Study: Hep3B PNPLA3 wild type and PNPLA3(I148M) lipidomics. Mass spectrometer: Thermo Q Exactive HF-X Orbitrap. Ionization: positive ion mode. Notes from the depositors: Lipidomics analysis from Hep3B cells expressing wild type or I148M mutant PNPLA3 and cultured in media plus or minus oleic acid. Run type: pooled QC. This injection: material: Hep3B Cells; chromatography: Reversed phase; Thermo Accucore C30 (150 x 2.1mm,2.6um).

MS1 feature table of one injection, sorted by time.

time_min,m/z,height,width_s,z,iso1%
7.90,337.2733,7.3e5,8,1,19
8.15,661.5274,1.3e6,12,1,43
8.18,547.5194,8.2e5,9,1,43
8.24,822.5640,8.1e5,16,1,52
8.26,798.5636,2.1e6,21,1,49
8.28,385.2733,8.9e5,15,-,-
8.29,886.5588,1.5e6,6,1,54
8.35,824.5793,9.1e5,37,1,55
8.37,852.5532,1.0e6,12,1,52
8.37,812.5430,8.9e5,9,1,53
8.38,676.4908,1.7e6,29,1,40
8.38,774.5634,5.7e5,17,1,45
8.40,719.5697,9.4e5,16,1,49
8.41,800.5763,6.4e5,23,1,41
8.43,776.5777,1.4e6,18,1,44
8.43,664.4905,6.3e5,16,1,47
8.49,687.5430,9.4e5,21,1,31
8.53,850.2504,1.8e6,5,1,71
8.53,774.5037,6.9e5,13,1,46
8.53,877.2614,6.1e5,5,1,82
8.59,448.3905,8.2e5,8,1,34
8.59,271.1513,8.0e5,165,-,-
8.61,717.5537,2.5e6,10,1,40
8.61,429.3724,1.9e6,7,-,-
8.61,430.3792,1.5e6,8,1,31
8.61,679.5744,1.4e6,21,1,45
8.61,469.3649,1.3e6,7,1,34
8.62,710.4751,1.6e6,7,1,39
8.65,431.3515,8.9e5,7,1,25
8.70,828.5531,1.6e6,14,1,53
8.70,888.5742,6.0e5,6,1,46
8.76,812.5429,5.7e6,6,1,48
8.76,313.2733,2.8e6,7,1,24
8.76,795.5159,1.5e6,6,1,60
8.76,637.6237,1.4e6,24,-,-
8.76,817.4979,1.0e6,6,1,48
8.76,520.4332,9.8e5,7,1,31
8.76,352.2453,6.6e5,16,1,25
8.78,657.5922,5.9e6,25,1,47
8.78,639.5817,1.5e6,24,1,49
8.78,498.4510,1.0e6,8,1,40
8.79,566.4539,2.0e6,18,1,34
8.79,1022.6615,8.1e5,7,1,68
8.79,758.4727,5.8e5,8,1,42
8.82,597.4872,1.4e6,7,1,48
8.82,874.5430,1.4e6,7,1,56
8.82,674.6190,8.3e5,24,-,-
8.82,857.5164,6.8e5,4,1,38
8.83,800.5192,2.1e6,18,-,-
8.87,854.5688,1.9e6,13,-,-
8.87,285.2421,6.3e5,14,-,-
8.87,638.6273,5.9e5,25,1,28
8.90,738.5296,8.7e5,7,1,40
8.91,860.6088,6.5e5,5,1,42
8.93,843.5135,5.8e6,10,1,59
8.93,702.5059,4.3e6,16,1,42
8.93,803.5207,2.4e6,7,-,-
8.93,623.5024,2.4e6,6,1,43
8.93,750.5635,2.2e6,9,1,39
8.93,722.5326,1.3e6,12,-,-
8.93,859.4821,1.2e6,9,1,41
8.93,883.5322,1.1e6,5,1,41
8.93,855.5720,1.1e6,11,-,-
8.93,865.4955,1.1e6,11,1,49
8.93,1659.0829,7.4e5,5,1,92
8.93,726.5058,6.7e5,15,-,-
8.94,900.5584,3.3e6,6,1,47
8.94,878.5685,2.2e6,9,1,52
8.94,712.5267,9.5e5,11,-,-
8.94,649.5189,6.2e5,9,1,60
8.96,697.5247,5.2e6,9,1,41
8.99,782.4960,2.4e6,7,1,44
9.08,747.5165,1.8e6,17,1,34
9.08,769.4992,9.2e5,15,1,41
9.08,772.5478,6.6e5,21,1,48
9.09,657.5921,4.5e6,29,1,47
9.09,764.5435,4.1e6,18,1,53
9.09,311.2577,3.4e6,17,1,19
9.09,679.5746,1.1e6,10,1,37
9.09,639.5821,1.0e6,25,-,-
9.13,808.5121,9.8e5,10,1,45
9.13,674.6191,6.7e5,22,-,-
9.14,801.5221,1.1e6,12,-,-
9.14,691.5095,6.6e5,41,-,-
9.16,706.4792,8.1e5,8,1,44
9.16,640.5852,5.9e5,22,-,-
9.17,864.5744,1.0e6,9,1,59
9.17,1153.7187,8.8e5,5,1,63
9.17,679.5769,8.4e5,15,-,-
9.19,690.5054,1.6e6,40,-,-
9.19,531.4074,6.5e5,11,-,-
9.20,683.6081,2.2e6,85,-,-
9.20,683.7031,5.9e5,12,-,-
9.22,716.4627,1.3e6,12,1,54
9.23,814.5586,2.6e6,10,1,47
9.23,361.2733,1.0e6,9,1,37
9.23,637.6240,9.1e5,34,-,-
9.25,797.5306,8.5e5,7,-,-
9.25,595.4719,5.9e5,6,1,43
9.26,758.4719,6.5e5,7,-,-
9.28,800.5782,8.7e5,14,1,54
9.28,682.5610,5.7e5,5,-,-
9.29,854.5685,7.0e6,13,1,59
9.29,659.5125,8.4e5,21,1,43
9.31,824.5812,1.4e6,15,1,57
9.34,840.5735,2.9e6,10,1,53
9.34,387.2888,1.3e6,8,1,26
9.34,823.5467,9.8e5,5,-,-
9.34,1010.6620,7.0e5,6,1,64
9.35,634.4794,1.0e6,14,-,-
9.38,826.5348,3.6e6,20,1,50
9.41,623.5026,6.7e6,5,1,42
9.41,337.2732,3.1e6,10,1,19
9.41,883.5328,3.1e6,5,1,56
9.41,716.5205,2.4e6,54,-,-
9.41,773.5307,2.0e6,8,1,35
9.41,784.4873,1.7e6,6,1,43
9.41,905.5145,1.2e6,5,1,56
9.41,621.4867,1.2e6,7,1,38
9.41,816.5732,7.5e5,13,1,60
9.43,790.5572,5.2e6,9,1,51
9.43,880.5846,1.9e6,11,-,-
9.43,742.4773,1.9e6,21,-,-
9.43,874.5568,1.3e6,9,1,44
9.43,812.5224,1.2e6,6,1,51
9.43,699.0859,1.0e6,20,-,-
9.43,710.0220,9.6e5,19,2,50
9.43,724.4922,8.9e5,7,1,44
9.43,728.5762,7.7e5,10,-,-
9.43,862.4773,6.6e5,20,-,-
9.43,795.5118,6.1e5,18,-,-
9.44,748.5530,1.6e6,32,1,52
9.44,698.5557,8.3e5,8,-,-
9.44,720.5366,6.4e5,5,1,26
9.47,662.4749,3.1e6,8,1,40
9.47,704.5793,1.5e6,22,-,-
9.47,727.5726,1.2e6,13,-,-
9.47,881.5874,1.2e6,10,-,-
9.47,717.5250,1.0e6,69,1,41
9.47,743.4798,9.2e5,17,-,-
9.47,794.4928,6.8e5,16,-,-
9.47,214.3993,6.4e5,10,-,-
9.49,776.5188,5.0e6,13,1,49
9.49,794.5578,1.3e6,14,-,-
9.49,1408.0352,6.8e5,16,-,-
9.50,708.5321,7.8e5,15,-,-
9.52,649.5180,3.4e6,7,1,52
9.52,909.5473,1.4e6,8,1,68
9.52,931.5285,7.5e5,7,1,42
9.52,704.6170,6.4e5,22,-,-
9.52,705.5825,5.8e5,15,-,-
9.53,926.5741,4.9e6,8,1,47
9.58,750.5064,3.5e6,8,1,51
9.58,677.5586,3.2e6,12,1,49
9.59,830.4979,1.4e6,7,1,47
9.61,566.4179,1.9e6,7,1,34
9.61,700.5265,8.5e5,14,-,-
9.64,608.4640,1.7e6,15,1,36
9.65,688.4908,7.9e6,8,1,46
9.65,818.5077,9.2e5,17,1,80
9.65,775.5760,7.2e5,24,-,-
9.65,547.4715,7.1e5,8,1,40
9.67,769.4969,9.0e5,17,1,38
9.68,742.5373,2.4e6,40,1,48
9.68,924.2690,1.1e6,5,1,86
9.68,857.5133,7.5e5,9,1,47
9.70,774.5711,1.5e6,24,-,-
9.70,856.5115,8.4e5,7,-,-
9.71,728.5216,6.6e6,72,1,44
9.71,768.4928,2.0e6,18,-,-
9.71,730.4765,1.3e6,17,-,-
9.71,1460.0673,5.7e5,18,1,82
9.73,733.5467,5.7e6,28,-,-
9.73,726.5432,8.8e5,14,-,-
9.73,784.5670,5.9e5,20,-,-
9.74,881.5143,3.0e6,6,1,51
9.74,1589.0641,7.3e5,9,1,67
9.74,897.4812,6.5e5,5,-,-
9.76,1227.7565,3.9e6,8,1,63
9.76,788.5216,3.8e6,10,1,53
9.76,1040.6721,1.5e6,6,1,52
9.76,1735.0855,8.3e5,4,1,71
9.76,822.5280,6.2e5,10,-,-
9.76,812.5434,5.8e5,7,-,-
9.77,1249.7381,1.7e6,8,1,76
9.77,1244.7820,1.7e6,9,1,84
9.77,325.2734,1.3e6,10,-,-
9.77,721.5855,1.2e6,10,1,50
9.77,798.5625,1.1e6,12,-,-
9.77,523.4721,1.0e6,7,1,48
9.77,736.3467,1.0e6,13,-,-
9.77,1597.0324,9.7e5,4,1,100
9.77,724.7956,9.6e5,13,-,-
9.77,778.5628,8.9e5,5,-,-
9.77,736.5465,8.1e5,13,1,37
9.77,766.5948,7.9e5,21,-,-
9.79,597.4874,3.0e6,6,1,38
9.79,750.5635,2.1e6,12,-,-
9.79,760.4857,1.3e6,9,1,52
9.79,1468.0361,9.6e5,7,1,90
9.79,1762.1017,6.0e5,4,-,-
9.80,711.5403,5.7e6,12,1,43
9.80,730.4608,1.7e6,26,1,50
9.80,1623.0484,8.2e5,9,1,109
9.80,734.5511,7.9e5,25,-,-
9.80,780.4689,7.3e5,12,-,-
9.83,840.5734,3.8e6,10,1,53
9.83,816.5735,1.8e6,11,1,48
9.83,387.2888,1.4e6,12,1,40
9.83,751.5675,9.7e5,14,-,-
9.85,856.5844,7.1e6,19,1,58
9.85,692.5668,2.2e6,12,-,-
9.85,730.5967,1.5e6,22,1,42
9.85,823.5480,1.0e6,8,-,-
9.85,363.2888,9.8e5,11,-,-
9.85,1615.0798,8.8e5,10,1,115
9.86,852.5589,3.7e6,10,1,39
9.86,838.5568,9.8e5,10,1,70
9.86,340.2924,9.6e5,17,-,-
9.86,929.5116,8.4e5,9,1,65
9.86,1574.1012,5.7e5,5,1,90
9.88,907.5299,6.5e6,8,1,54
9.88,1787.1172,2.2e6,6,1,125
9.88,1770.0913,7.2e5,4,1,132
9.88,786.6000,6.6e5,22,-,-
9.88,536.5034,6.0e5,16,-,-
9.89,764.5207,4.0e6,5,1,49
9.89,923.4968,1.2e6,8,1,47
9.89,1619.0363,6.2e5,6,-,-
9.91,1670.0601,9.0e5,4,1,58
9.95,549.4872,7.7e6,14,1,42
9.95,928.5909,1.9e6,9,1,58
9.95,806.4951,1.7e6,8,1,42
9.95,814.5356,9.2e5,13,1,71
9.95,794.5073,6.7e5,15,-,-
9.97,651.5342,1.6e6,8,1,44
9.97,721.5016,1.3e6,11,1,39
9.97,720.4944,1.2e6,7,-,-
9.97,756.4743,9.4e5,15,1,47
9.97,743.4821,6.7e5,9,1,34
9.98,738.5332,1.4e6,7,-,-
9.98,722.5328,9.5e5,11,-,-
9.98,911.5652,6.6e5,9,-,-
9.98,800.5879,6.1e5,14,-,-
10.00,778.5350,7.6e6,16,1,54
10.00,719.5703,2.7e6,10,1,45
10.00,759.5618,2.7e6,40,-,-
10.00,826.5942,7.4e5,26,-,-
10.00,282.2788,6.0e5,20,-,-
10.01,573.4880,9.0e5,9,1,52
10.04,750.5073,5.8e6,8,1,43
10.04,878.5748,3.0e6,8,1,68
10.04,601.5184,2.9e6,7,1,46
10.04,832.5109,1.9e6,7,1,52
10.06,818.5688,6.8e6,12,1,68
10.06,861.5471,1.1e6,8,1,61
10.06,686.5565,7.3e5,8,-,-
10.07,715.5737,3.9e6,13,1,42
10.07,774.2181,2.5e6,15,-,-
10.07,786.9695,2.4e6,14,1,52
10.07,775.2100,1.2e6,14,-,-
10.07,786.5600,7.9e5,12,-,-
10.09,575.5030,5.6e6,29,1,44
10.09,780.6856,1.2e6,12,-,-
10.09,722.5698,1.1e6,20,-,-
10.09,1590.0727,9.4e5,10,1,133
10.09,1472.0669,9.2e5,5,-,-
10.09,938.5106,6.6e5,10,-,-
10.10,780.4860,4.4e6,11,1,49
10.10,780.4189,1.6e6,9,-,-
10.10,870.5223,1.3e6,15,1,46
10.10,1510.0834,1.2e6,9,1,82
10.10,409.7536,1.1e6,10,-,-
10.10,780.3733,1.0e6,7,3,115
10.10,1192.8077,9.6e5,5,-,-
10.10,747.5172,9.3e5,13,1,76
10.10,864.5072,7.5e5,10,1,63
10.12,824.5910,2.6e6,12,1,56
10.12,803.0371,1.5e6,9,-,-
10.12,1536.0990,1.4e6,12,1,104
10.12,1582.0812,8.5e5,11,1,138
10.12,730.5768,6.9e5,13,-,-
10.12,781.1583,6.0e5,13,-,-
10.13,818.5086,4.7e6,12,1,58
10.13,836.5448,3.1e6,11,1,64
10.13,882.5983,2.6e6,14,1,54
10.13,791.5432,2.0e6,9,2,68
10.13,1499.0874,1.0e6,8,-,-
10.15,1560.1003,5.9e6,9,1,100
10.15,1006.6679,1.7e6,4,1,73
10.15,214.3945,1.6e6,22,-,-
10.15,799.5285,9.6e5,10,2,75
10.15,1192.3092,7.0e5,4,-,-
10.15,821.5103,6.0e5,6,-,-
10.16,1041.7020,3.2e6,8,1,62
10.16,1046.6576,2.8e6,7,1,63
10.16,520.5081,1.9e6,10,1,35
10.16,780.9674,1.1e6,13,-,-
10.16,302.7935,5.7e5,6,-,-
10.18,1586.1158,1.9e6,12,1,133
10.19,820.5140,1.0e6,21,-,-
10.19,1556.0756,6.1e5,6,-,-
10.21,776.5212,7.7e6,8,1,48
10.21,829.5536,5.7e6,14,-,-
10.21,814.5599,1.4e6,6,-,-
10.21,1498.0854,8.9e5,15,-,-
10.21,816.0454,6.4e5,5,-,-
10.22,850.6043,1.0e6,20,1,50
10.22,780.3950,7.7e5,5,-,-
10.24,1518.0517,3.9e6,8,1,102
10.24,786.5285,2.8e6,7,1,69
10.24,799.9159,1.2e6,10,-,-
10.24,524.5037,8.5e5,10,-,-
10.24,744.4078,7.5e5,4,-,-
10.25,844.5254,1.4e6,12,1,74
10.25,813.3044,1.1e6,10,-,-
10.25,1468.0362,8.1e5,6,1,89
10.25,782.4760,7.7e5,12,-,-
10.25,752.5587,6.4e5,22,-,-
10.25,776.4597,6.0e5,4,-,-
10.25,1566.0539,5.8e5,8,-,-
10.26,760.4864,4.0e6,5,1,33
10.26,1544.0686,3.9e6,12,1,94
10.26,570.5464,3.8e6,5,1,35
10.26,1476.0035,3.5e6,6,1,90
10.26,840.5745,2.8e6,7,1,50
10.26,847.6016,2.8e6,6,1,46
10.26,1494.0531,1.4e6,9,1,95
10.26,702.5357,1.2e6,40,-,-
10.26,831.5762,1.0e6,4,-,-
10.26,824.5434,9.6e5,17,-,-
10.26,389.3044,7.1e5,8,-,-
10.26,666.6019,6.7e5,30,-,-
10.26,302.7882,5.9e5,25,-,-
10.26,814.3198,5.6e5,7,-,-
10.28,842.5870,1.6e6,14,1,55
10.28,1547.0805,1.3e6,12,-,-
10.28,341.3049,1.1e6,9,-,-
10.28,1525.0135,1.0e6,5,-,-
10.28,1456.0367,9.4e5,8,1,75
10.28,742.5214,8.4e5,5,-,-
10.28,1487.0261,7.7e5,5,-,-
10.28,386.2766,7.1e5,6,-,-
10.28,757.5156,6.4e5,15,-,-
10.28,864.6271,6.3e5,9,-,-
10.28,890.5752,5.8e5,8,-,-
10.28,823.5489,5.7e5,4,-,-
10.30,1502.0208,4.3e6,6,1,83
10.30,385.2731,1.5e6,8,-,-
10.31,664.5265,2.6e6,18,-,-
10.31,314.2766,2.2e6,11,-,-
10.31,866.5893,1.9e6,8,1,51
10.31,676.4902,1.6e6,8,1,31
10.31,727.6694,1.2e6,14,-,-
10.31,367.3203,8.2e5,9,-,-
10.31,719.5025,6.5e5,13,-,-
10.31,1496.0622,6.0e5,15,-,-
10.31,452.3941,5.9e5,18,-,-
10.32,1570.0842,1.8e6,9,1,84
10.34,861.5468,2.0e6,7,1,51
10.34,1508.0662,8.8e5,10,1,81
10.34,1550.0229,8.1e5,5,-,-
10.34,800.5902,5.7e5,4,-,-
10.35,878.5742,5.4e6,7,1,53
10.35,749.5321,4.9e6,10,1,44
10.35,1546.0773,2.0e6,13,-,-
10.35,708.6096,1.6e6,14,-,-
10.35,771.5160,1.1e6,9,-,-
10.35,802.4725,7.4e5,8,-,-
10.35,758.3811,6.7e5,9,-,-
10.35,696.4957,6.1e5,6,-,-
10.35,748.5477,5.6e5,10,-,-
10.37,313.2733,7.7e6,12,-,-
10.37,766.5600,7.3e6,12,1,50
10.37,601.5183,5.8e6,7,1,43
10.37,1528.0364,5.7e6,6,1,86
10.37,786.5007,5.3e6,8,1,47
10.37,1521.0698,1.6e6,13,1,44
10.37,1513.0455,1.5e6,7,1,89
10.37,665.5311,1.3e6,15,-,-
10.37,1482.0513,1.3e6,9,1,93
10.37,1548.0848,6.8e5,7,-,-
10.37,808.4843,6.6e5,4,-,-
10.38,1050.6932,9.5e5,12,-,-
10.38,770.7380,7.0e5,6,-,-
10.38,386.3412,6.1e5,12,-,-
10.40,702.6508,7.2e6,14,-,-
10.40,743.6770,7.2e5,10,-,-
10.41,492.4769,3.5e6,8,1,32
10.41,510.4876,3.0e6,7,1,37
10.41,1539.0619,2.1e6,8,1,88
10.41,684.6114,1.2e6,11,-,-
10.41,907.5314,9.1e5,5,1,49
10.41,698.5563,6.6e5,8,-,-
10.41,1651.0774,6.5e5,4,-,-
10.43,726.5063,5.0e6,8,1,49
10.43,885.5483,3.9e6,6,1,54
10.43,822.5271,3.5e6,8,1,46
10.43,707.6055,3.1e6,15,-,-
10.43,730.6610,2.0e6,13,-,-
